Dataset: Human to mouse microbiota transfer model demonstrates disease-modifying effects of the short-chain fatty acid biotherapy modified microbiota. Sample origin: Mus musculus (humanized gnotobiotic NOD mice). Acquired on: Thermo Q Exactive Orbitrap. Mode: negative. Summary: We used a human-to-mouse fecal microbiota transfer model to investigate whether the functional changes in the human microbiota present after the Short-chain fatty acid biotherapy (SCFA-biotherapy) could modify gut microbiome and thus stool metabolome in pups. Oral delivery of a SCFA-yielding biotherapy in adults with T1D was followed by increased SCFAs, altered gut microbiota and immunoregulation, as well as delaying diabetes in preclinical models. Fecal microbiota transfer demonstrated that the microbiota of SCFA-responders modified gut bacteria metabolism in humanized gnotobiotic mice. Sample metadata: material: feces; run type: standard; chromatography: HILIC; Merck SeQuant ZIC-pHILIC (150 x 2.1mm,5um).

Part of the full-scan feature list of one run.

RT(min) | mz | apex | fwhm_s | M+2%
0.29 | 106.041 | 7.8e5 | 10 | -
1.02 | 107.036 | 2.6e5 | 4 | -
1.80 | 106.041 | 8.0e5 | 4 | -
3.23 | 339.200 | 4.5e5 | 23 | -
3.25 | 459.326 | 2.4e5 | 20 | -
3.26 | 353.200 | 3.9e5 | 23 | -
3.28 | 325.184 | 7.1e5 | 24 | -
3.32 | 385.118 | 1.2e6 | 25 | 23
3.32 | 309.173 | 7.4e5 | 25 | -
3.34 | 311.168 | 8.3e5 | 20 | -
3.34 | 311.295 | 3.6e5 | 26 | -
3.34 | 371.066 | 3.2e5 | 23 | -
3.34 | 109.041 | 2.6e5 | 9 | -
3.35 | 281.249 | 4.1e6 | 24 | -
3.35 | 265.148 | 3.5e6 | 18 | 5
3.37 | 283.264 | 2.9e7 | 26 | 2
3.37 | 311.099 | 1.3e7 | 27 | 15
3.37 | 279.233 | 5.5e6 | 23 | 1
3.37 | 297.153 | 2.8e5 | 19 | -
3.39 | 336.327 | 1.6e6 | 30 | 6
3.39 | 250.145 | 1.1e6 | 20 | -
3.39 | 269.248 | 7.8e5 | 20 | -
3.39 | 255.261 | 3.1e5 | 20 | -
3.39 | 255.211 | 2.6e5 | 12 | -
3.40 | 256.236 | 7.8e6 | 23 | -
3.40 | 313.078 | 1.7e6 | 33 | -
3.40 | 94.980 | 1.1e6 | 8 | -
3.40 | 297.047 | 6.1e5 | 33 | -
3.40 | 315.076 | 2.4e5 | 31 | -
3.43 | 255.205 | 2.9e5 | 15 | -
3.43 | 283.231 | 2.3e5 | 27 | -
3.45 | 241.217 | 9.4e5 | 20 | -
3.45 | 277.217 | 5.0e5 | 19 | -
3.45 | 297.244 | 3.8e5 | 20 | -
3.45 | 171.102 | 3.6e5 | 30 | -
3.46 | 255.233 | 4.4e7 | 23 | -
3.46 | 253.217 | 6.0e5 | 21 | -
3.49 | 291.124 | 1.7e6 | 20 | -
3.49 | 239.129 | 6.2e5 | 13 | -
3.49 | 295.228 | 3.9e5 | 19 | -
